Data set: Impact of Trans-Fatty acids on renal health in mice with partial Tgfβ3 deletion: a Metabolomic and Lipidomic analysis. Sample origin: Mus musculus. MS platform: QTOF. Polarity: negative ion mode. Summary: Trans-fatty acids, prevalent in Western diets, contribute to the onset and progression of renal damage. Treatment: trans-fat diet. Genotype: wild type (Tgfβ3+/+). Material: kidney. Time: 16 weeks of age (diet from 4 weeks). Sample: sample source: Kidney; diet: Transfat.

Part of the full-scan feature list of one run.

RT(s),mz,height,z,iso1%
1949,143.898,2.5e3,-,-
1949,164.895,2.0e3,-,-
1949,260.917,1.0e3,-,-
1950,145.895,1.9e3,-,-
1950,203.972,1.0e3,-,-
1950,362.983,9.0e2,-,-
1951,396.892,2.1e3,-,-
1951,788.961,9.3e2,-,-
1951,464.879,8.9e2,-,-
1952,270.980,1.7e3,-,-
1953,206.942,1.9e3,-,-
1954,139.892,1.4e3,-,-
1955,174.999,1.8e3,-,-
1955,140.980,1.0e3,-,-
1956,510.980,1.5e3,-,-
1956,560.978,1.4e3,-,-
1957,325.906,2.9e3,-,-
1957,393.894,2.7e3,-,-
1957,324.990,1.5e3,-,-
1957,460.984,1.4e3,-,-
1957,191.932,1.1e3,-,-
1957,806.977,1.1e3,-,-
1957,174.933,9.0e2,-,-
1958,257.919,3.1e3,-,-
1958,410.987,1.0e3,-,-
1958,404.978,9.9e2,-,-
1958,472.835,9.3e2,-,-
1959,188.947,1.9e3,-,-
1959,140.900,1.8e3,-,-
1959,1036.991,1.5e3,-,-
1960,146.898,2.7e3,-,-
1960,204.983,2.6e3,-,-
1960,201.941,2.5e3,-,-
1960,198.941,2.4e3,-,-
1960,144.959,2.1e3,-,-
1960,142.896,1.8e3,-,-
1960,149.024,1.6e3,-,-
1960,129.945,1.5e3,-,-
1960,173.909,1.3e3,-,-
1961,227.071,3.5e3,-,-
1961,154.992,2.8e3,-,-
1961,135.045,2.8e3,-,-
1961,100.953,2.0e3,-,-
1961,241.051,1.9e3,-,-
1961,224.996,1.9e3,-,-
1961,126.936,1.8e3,-,-
1961,148.901,1.5e3,-,-
1961,147.045,1.5e3,-,-
1961,200.940,1.5e3,-,-
1961,374.987,1.4e3,-,-
1961,170.912,1.3e3,-,-
1961,255.066,1.2e3,-,-
1961,143.961,1.1e3,-,-
1961,471.837,1.1e3,-,-
1961,147.941,9.8e2,-,-
1961,141.890,9.2e2,-,-
1962,57.962,3.1e3,-,-
1962,202.941,3.0e3,-,-
1962,303.912,2.9e3,-,-
1962,335.862,2.7e3,-,-
1962,161.894,2.2e3,-,-
1962,334.866,2.0e3,-,-
1962,254.986,1.9e3,-,-
1962,211.077,1.8e3,-,-
1962,424.983,1.4e3,-,-
1962,274.993,1.2e3,-,-
1962,174.908,1.2e3,-,-
1962,926.949,1.1e3,-,-
1962,211.040,9.6e2,-,-
1962,592.836,8.7e2,-,-
1963,214.059,3.8e3,-,-
1963,160.977,3.0e3,-,-
1963,333.077,3.0e3,-,-
1963,372.901,2.4e3,-,-
1963,390.005,2.4e3,-,-
1963,508.876,2.1e3,-,-
1963,275.901,2.1e3,-,-
1963,278.914,2.1e3,-,-
1963,206.974,2.0e3,-,-
1963,434.870,2.0e3,-,-
1963,178.951,1.9e3,-,-
1963,576.862,1.7e3,-,-
1963,137.024,1.6e3,-,-
1963,388.874,1.6e3,-,-
1963,456.862,1.6e3,-,-
1963,455.864,1.5e3,-,-
1963,387.877,1.5e3,-,-
1963,272.959,1.2e3,-,-
1963,322.886,1.2e3,-,-
1963,294.887,1.2e3,-,-
1963,256.893,1.2e3,-,-
1963,308.908,1.1e3,-,-
1963,149.004,1.1e3,-,-
1963,524.849,1.0e3,-,-
1963,523.852,1.0e3,-,-
1963,591.837,9.1e2,-,-
1963,324.884,8.8e2,-,-
1964,136.984,3.7e3,-,-
1964,148.956,2.3e3,-,-
1964,191.946,2.1e3,-,-
1964,126.881,2.0e3,-,-
1964,86.977,1.9e3,-,-
1964,440.888,1.6e3,-,-
1964,104.965,1.2e3,-,-
1964,123.005,1.2e3,-,-
1964,224.954,1.0e3,-,-
1964,122.933,9.5e2,-,-
1964,216.967,9.2e2,-,-
1964,319.096,8.8e2,-,-
1965,888.937,2.8e3,-,-
1965,838.941,2.6e3,-,-
1965,938.934,2.5e3,-,-
1965,788.945,2.4e3,-,-
1965,393.115,2.2e3,-,-
1965,1038.929,1.9e3,-,-
1965,423.124,1.6e3,-,-
1965,605.160,1.6e3,-,-
1965,1088.925,1.3e3,-,-
1965,293.986,1.2e3,-,-
1965,178.955,1.1e3,-,-
1965,270.982,1.1e3,-,-
1965,524.039,1.1e3,-,-
1965,226.994,1.0e3,-,-
1966,170.988,2.0e3,-,-
1966,91.922,1.8e3,-,-
1966,165.979,1.7e3,-,-
1966,307.857,1.6e3,-,-
1966,466.035,1.6e3,-,-
1966,638.957,1.6e3,-,-
1966,474.978,1.4e3,-,-
1966,543.146,1.3e3,-,-
1966,1072.927,1.3e3,-,-
1966,456.008,1.2e3,-,-
1966,1040.940,1.2e3,-,-
1966,538.968,1.0e3,-,-
1966,211.917,9.8e2,-,-
1966,1140.933,9.7e2,-,-
1967,738.948,2.4e3,-,-
1967,462.969,2.2e3,-,-
1967,135.912,2.0e3,-,-
1967,120.990,1.5e3,-,-
1967,352.854,1.4e3,-,-
1967,128.878,1.2e3,-,-
1967,236.978,1.2e3,-,-
1967,353.201,1.1e3,-,-
1967,297.152,1.1e3,-,-
1967,896.951,1.1e3,-,-
1967,116.929,1.0e3,-,-
1967,318.980,1.0e3,-,-
1967,309.963,9.6e2,-,-
1967,166.924,8.8e2,-,-
1968,125.873,3.0e3,-,-
1968,127.870,2.4e3,-,-
1968,512.967,2.1e3,-,-
1968,688.953,1.9e3,-,-
1968,988.930,1.9e3,-,-
1968,129.976,1.8e3,-,-
1968,186.935,1.7e3,-,-
1968,93.999,1.4e3,-,-
1968,338.875,1.3e3,-,-
1968,393.172,1.2e3,-,-
1968,95.953,9.8e2,-,-
1968,1062.923,9.5e2,-,-
1968,86.986,8.9e2,-,-
1969,383.982,1.8e3,-,-
1969,792.952,1.3e3,-,-
1969,209.926,1.2e3,-,-
1969,439.889,1.1e3,-,-
1969,99.946,1.0e3,-,-
1970,186.981,2.2e3,-,-
1970,1065.991,1.8e3,-,-
1970,104.996,1.7e3,-,-
1970,61.989,1.4e3,-,-
1970,354.980,1.4e3,-,-
1970,178.994,1.2e3,-,-
1970,270.980,1.2e3,-,-
1970,576.973,1.1e3,-,-
1970,128.997,1.0e3,-,-
1970,660.972,1.0e3,-,-
1970,290.983,9.9e2,-,-
1970,778.954,9.6e2,-,-
1970,696.966,9.3e2,-,-
1970,656.964,8.7e2,-,-
1971,98.939,1.1e3,-,-
1971,1090.935,1.0e3,-,-
1971,746.962,9.4e2,-,-
1971,308.979,9.2e2,-,-
1972,254.925,9.3e2,-,-
1972,996.947,8.9e2,-,-
1973,239.066,1.8e3,-,-
1973,624.966,1.4e3,-,-
1973,610.974,1.2e3,-,-
1973,276.961,8.9e2,-,-
1974,656.884,2.2e3,1,28
1974,212.980,1.2e3,-,-
1974,224.997,1.0e3,-,-
1974,788.956,9.3e2,-,-
1974,710.969,9.2e2,-,-
1974,828.952,9.0e2,-,-
1976,724.871,1.8e3,-,-
